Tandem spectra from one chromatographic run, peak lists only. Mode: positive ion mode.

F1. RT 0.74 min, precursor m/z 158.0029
55.9349 [66]  72.9374 [58]  78.9972 [280]  90.9477 [49]  97.0077 [499]  97.0649 [45]  106.9921 [999]  112.0760 [57]  113.9639 [313]  117.9906 [51]  125.0028 [942]  128.9510 [113]  131.0819 [103]  131.9746 [78]

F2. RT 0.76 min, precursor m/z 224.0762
116.9664 [215]  137.9644 [85]  142.9821 [631]  144.9613 [96]  144.9977 [165]  155.9749 [175]  156.9975 [94]  171.0133 [577]  173.0292 [93]  199.0450 [709]  200.0448 [103]  200.9731 [85]  201.0606 [999]  202.0619 [100]

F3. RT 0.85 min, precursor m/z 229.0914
113.9639 [269]  116.9663 [182]  128.9509 [257]  141.9589 [117]  142.9821 [477]  144.9613 [88]  144.9977 [119]  171.0133 [442]  174.9852 [98]  193.9306 [143]  199.0447 [669]  200.9726 [81]  201.0237 [93]  201.0606 [999]

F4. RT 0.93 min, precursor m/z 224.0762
116.9664 [165]  142.9821 [534]  143.9821 [41]  144.9614 [48]  144.9978 [176]  155.9751 [68]  156.9976 [78]  171.0133 [533]  173.0292 [112]  197.0294 [48]  199.0450 [754]  200.0458 [66]  201.0606 [999]  202.0621 [93]

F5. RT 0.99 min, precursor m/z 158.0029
55.9349 [173]  72.9373 [108]  78.9972 [229]  88.9685 [76]  90.9478 [76]  97.0076 [434]  106.9920 [999]  111.9685 [73]  113.9639 [658]  125.0028 [931]  128.9510 [316]  131.9746 [169]  135.9459 [88]  146.9615 [85]

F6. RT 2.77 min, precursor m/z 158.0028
55.9349 [559]  72.9374 [144]  78.9972 [200]  88.9684 [195]  90.9476 [164]  90.9766 [123]  97.0076 [380]  106.9920 [999]  107.9505 [173]  113.9638 [239]  125.0027 [959]  128.9510 [998]  135.9457 [437]  146.9615 [215]

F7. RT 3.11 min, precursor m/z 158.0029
55.9349 [470]  72.9374 [116]  78.9972 [217]  88.9685 [131]  90.9477 [119]  90.9766 [160]  97.0076 [427]  106.9920 [999]  107.9505 [165]  113.9639 [181]  125.0027 [915]  128.9510 [756]  135.9457 [365]  146.9615 [195]

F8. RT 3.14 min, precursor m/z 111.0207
64.9790 [77]  77.9989 [59]  82.9893 [999]  87.0041 [340]  88.0042 [111]  89.0019 [69]  105.0034 [54]

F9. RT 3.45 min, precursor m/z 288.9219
90.9767 [999]  133.9803 [42]  169.0861 [104]  191.8014 [43]  203.1628 [45]  220.9345 [264]  252.1840 [41]

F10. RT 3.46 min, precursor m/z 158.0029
55.9349 [311]  72.0810 [100]  72.9374 [97]  78.9972 [201]  90.9477 [102]  90.9767 [226]  97.0077 [384]  106.9921 [999]  107.9505 [142]  113.9639 [147]  125.0028 [888]  128.9510 [647]  135.9457 [288]  146.9615 [147]

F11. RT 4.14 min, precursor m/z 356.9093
76.0273 [53]  76.8855 [67]  90.9766 [999]  93.0534 [62]  95.0822 [62]  99.0984 [57]  220.9346 [608]  288.9219 [185]

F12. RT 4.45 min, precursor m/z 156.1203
77.0419 [87]  78.9971 [89]  87.0625 [120]  93.0367 [77]  97.0076 [137]  98.9842 [49]  105.0731 [999]  106.0764 [54]  106.9920 [335]  109.1013 [48]  113.1074 [48]  115.0938 [60]  125.0027 [318]  133.1046 [269]

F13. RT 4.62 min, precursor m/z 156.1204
75.0262 [44]  77.0419 [86]  87.0625 [125]  93.0367 [66]  95.0855 [45]  97.0077 [78]  105.0731 [999]  106.0726 [63]  106.0764 [51]  106.9920 [215]  113.1074 [53]  115.0939 [69]  125.0027 [192]  133.1046 [258]

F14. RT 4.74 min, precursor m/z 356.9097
60.0542 [54]  69.0058 [57]  72.0660 [52]  80.0567 [54]  90.9767 [999]  104.1150 [64]  113.9305 [60]  198.8916 [68]  220.9347 [864]  220.9455 [115]  288.9219 [273]  322.2216 [66]  330.1219 [60]  352.3168 [65]

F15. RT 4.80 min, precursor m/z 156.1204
77.0419 [83]  87.0625 [135]  93.0367 [67]  97.0077 [46]  105.0732 [999]  106.0727 [49]  106.9920 [135]  115.0939 [81]  125.0028 [137]  133.1046 [263]

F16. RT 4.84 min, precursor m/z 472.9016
57.9764 [48]  64.9778 [999]  80.0258 [46]  90.9767 [120]  118.9512 [45]  123.9222 [41]  125.0029 [46]  175.9908 [51]  180.9203 [54]  200.9527 [479]  300.0916 [44]  305.8680 [47]  375.0711 [47]  452.1987 [51]

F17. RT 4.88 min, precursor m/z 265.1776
59.0609 [47]  70.8841 [49]  82.9452 [41]  91.8883 [44]  93.9197 [45]  116.9955 [44]  128.9537 [999]  148.9929 [49]  160.0854 [57]  207.1361 [141]  236.7766 [48]  265.1784 [147]

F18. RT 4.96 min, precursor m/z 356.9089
89.0596 [40]  90.0812 [45]  90.9766 [999]  99.8636 [40]  123.8936 [44]  149.9043 [45]  220.9347 [578]  288.9222 [211]

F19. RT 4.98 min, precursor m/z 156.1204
77.0419 [91]  87.0625 [145]  93.0367 [77]  105.0732 [999]  106.0727 [51]  106.0765 [46]  106.9921 [61]  115.0940 [72]  125.0029 [65]  133.1046 [274]

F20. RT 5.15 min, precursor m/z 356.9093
67.1008 [50]  90.9767 [999]  92.9342 [54]  125.9026 [57]  138.8553 [54]  142.9321 [56]  161.9849 [66]  211.0794 [64]  220.9348 [620]  229.2494 [63]  288.9218 [287]  326.0553 [59]

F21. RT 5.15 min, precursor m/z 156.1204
77.0419 [88]  87.0625 [130]  93.0367 [68]  105.0731 [999]  106.0727 [54]  106.0765 [51]  106.9920 [46]  115.0939 [69]  125.0027 [49]  133.1046 [290]

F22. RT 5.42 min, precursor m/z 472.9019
64.9777 [999]  90.9767 [112]  91.8877 [74]  145.1193 [46]  200.9528 [746]  287.2131 [42]  292.7495 [43]  340.1377 [51]  364.2363 [49]  460.5370 [57]

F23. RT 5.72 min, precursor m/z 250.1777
59.0495 [40]  80.9479 [38]  80.9504 [28]  90.9767 [43]  91.8877 [29]  98.9841 [148]  102.0744 [28]  120.0104 [32]  130.9254 [27]  133.1383 [30]  153.9664 [30]  161.8092 [29]  193.0847 [34]  250.1776 [999]

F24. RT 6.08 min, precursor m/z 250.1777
54.9053 [48]  71.0858 [73]  73.8837 [56]  85.1011 [49]  89.0597 [185]  90.9766 [144]  91.0366 [55]  107.0703 [142]  107.8637 [51]  112.0948 [54]  223.9237 [62]  250.1776 [999]

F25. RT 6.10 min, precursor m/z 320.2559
56.0318 [16]  69.0701 [21]  90.9764 [24]  91.8880 [24]  95.1220 [18]  149.9283 [20]  184.8892 [148]  246.0440 [19]  320.2559 [999]

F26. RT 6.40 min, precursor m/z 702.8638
90.9766 [556]  91.8873 [101]  158.9642 [447]  226.9515 [999]  227.9546 [63]  362.9250 [51]  429.9524 [54]  498.9035 [49]  546.5056 [51]  550.3370 [49]  565.1148 [49]  608.7119 [50]  634.9550 [49]  643.2792 [55]

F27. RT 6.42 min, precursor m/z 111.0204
72.9373 [51]  77.9989 [170]  87.0041 [999]  88.0043 [892]  89.0020 [365]  96.0094 [66]  97.0096 [334]  98.0073 [131]

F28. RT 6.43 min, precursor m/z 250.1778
61.9012 [62]  91.8881 [135]  98.9844 [117]  109.1018 [71]  149.8478 [63]  173.1325 [63]  179.0858 [106]  181.1408 [65]  205.0656 [122]  250.1779 [999]

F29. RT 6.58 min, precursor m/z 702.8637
84.0959 [43]  90.9766 [555]  91.8890 [95]  107.0365 [47]  140.1659 [49]  158.9641 [670]  226.9515 [999]  232.9347 [47]  320.9043 [45]  362.9270 [176]  388.0068 [55]  484.8841 [59]  602.1679 [52]  673.4126 [52]

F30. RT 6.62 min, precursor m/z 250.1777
56.9342 [62]  57.0705 [62]  62.9262 [57]  70.0960 [54]  98.9841 [126]  109.1016 [87]  123.0808 [97]  137.9842 [63]  152.8792 [66]  250.1776 [999]

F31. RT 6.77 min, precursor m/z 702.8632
90.9765 [529]  158.9641 [680]  226.9514 [999]  227.9544 [60]  291.2677 [41]  294.9388 [50]  339.7094 [48]  362.9258 [71]  427.2296 [44]  458.8603 [46]  502.9404 [43]  673.4056 [44]

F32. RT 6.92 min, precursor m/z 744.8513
64.9777 [582]  90.9766 [119]  131.1566 [76]  140.0165 [63]  158.9645 [76]  170.8309 [62]  200.9526 [999]  226.9514 [71]  271.7751 [72]  336.9274 [214]  421.7231 [74]  501.3644 [72]  548.3809 [87]  725.2820 [69]

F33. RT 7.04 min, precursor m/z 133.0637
65.0264 [75]  86.0966 [88]  88.0044 [55]  89.0020 [999]  90.0007 [195]  91.0005 [49]  92.0370 [66]  93.0448 [168]  98.0073 [404]  99.0063 [96]  107.0606 [47]  117.9597 [356]  118.9680 [54]  133.0637 [519]

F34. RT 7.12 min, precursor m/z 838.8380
90.9765 [413]  91.8877 [91]  92.9925 [50]  155.1199 [49]  158.9640 [486]  226.9513 [999]  230.9194 [48]  351.2192 [51]  362.9264 [122]  392.8607 [59]  517.1875 [52]  752.3124 [49]  758.3384 [50]  775.5683 [66]

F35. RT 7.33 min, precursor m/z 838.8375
90.9766 [520]  140.1636 [66]  158.9640 [549]  226.9515 [999]  234.2166 [58]  326.7414 [69]  362.9272 [171]  411.8054 [67]  501.5405 [71]  539.1481 [72]  593.5571 [69]  661.0144 [68]  704.5432 [66]  741.1847 [75]

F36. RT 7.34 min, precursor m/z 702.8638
90.9766 [489]  158.9641 [519]  226.9515 [999]  227.9554 [44]  362.9259 [101]

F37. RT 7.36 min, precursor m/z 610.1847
64.9778 [172]  73.0471 [739]  91.0574 [951]  149.0449 [239]  167.0554 [307]  200.9528 [232]  221.0841 [306]  239.0948 [463]  281.0510 [122]  285.0098 [542]  286.0092 [137]  299.0616 [426]  355.0697 [999]  356.0696 [296]

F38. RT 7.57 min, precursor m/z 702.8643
90.9766 [466]  158.9641 [606]  226.9515 [999]  362.9265 [92]

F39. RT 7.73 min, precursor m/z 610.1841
73.0471 [785]  91.0573 [736]  149.0450 [179]  167.0555 [350]  221.0845 [292]  239.0952 [428]  268.9771 [87]  281.0511 [125]  285.0098 [713]  286.0093 [111]  299.0615 [459]  355.0698 [999]  356.0697 [345]  357.0695 [97]

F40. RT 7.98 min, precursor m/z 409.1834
57.0703 [404]  59.9907 [229]  89.0420 [48]  116.0530 [663]  172.1155 [999]  173.1191 [99]  204.0879 [157]

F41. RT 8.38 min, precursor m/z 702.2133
73.0470 [585]  91.0574 [999]  149.0450 [143]  167.0555 [142]  223.0636 [313]  225.0428 [356]  226.9511 [114]  268.9785 [109]  281.0511 [115]  285.0102 [357]  299.0620 [331]  355.0699 [471]  356.0706 [101]  359.0276 [292]

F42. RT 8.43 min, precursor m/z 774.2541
73.0470 [918]  91.0573 [999]  149.0449 [203]  167.0555 [157]  223.0637 [139]  225.0430 [189]  239.0945 [94]  281.0507 [207]  285.0096 [557]  299.0617 [453]  355.0700 [666]  356.0704 [219]  359.0285 [186]  371.1010 [137]

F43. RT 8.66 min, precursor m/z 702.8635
90.9766 [494]  158.9641 [564]  226.9515 [999]  362.9265 [110]

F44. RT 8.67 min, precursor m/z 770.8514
90.9767 [612]  158.9641 [724]  226.9516 [999]  362.9264 [123]

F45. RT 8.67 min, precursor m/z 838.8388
90.9766 [466]  158.9641 [495]  226.9515 [999]  362.9266 [56]  430.9146 [79]

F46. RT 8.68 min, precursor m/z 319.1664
90.9766 [145]  104.8868 [24]  105.9199 [25]  139.9592 [23]  178.2305 [31]  184.8893 [347]  222.0714 [29]  252.8750 [56]  319.1666 [999]

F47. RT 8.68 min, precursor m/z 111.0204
78.9991 [42]  87.0041 [140]  88.0042 [999]  89.0019 [443]  97.0096 [265]  98.0072 [116]

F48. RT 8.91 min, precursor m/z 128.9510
77.9989 [199]  86.0064 [62]  87.0041 [999]  96.0093 [66]  97.0077 [51]  111.9685 [49]  113.9639 [623]

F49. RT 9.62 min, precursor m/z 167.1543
84.9598 [999]  89.0597 [121]  102.9703 [125]  125.9865 [42]  128.0196 [44]  151.0965 [50]  167.1544 [233]

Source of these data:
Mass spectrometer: Q Exactive
Study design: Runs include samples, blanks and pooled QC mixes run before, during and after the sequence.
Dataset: Laboratory UC Berkeley Metabolomics
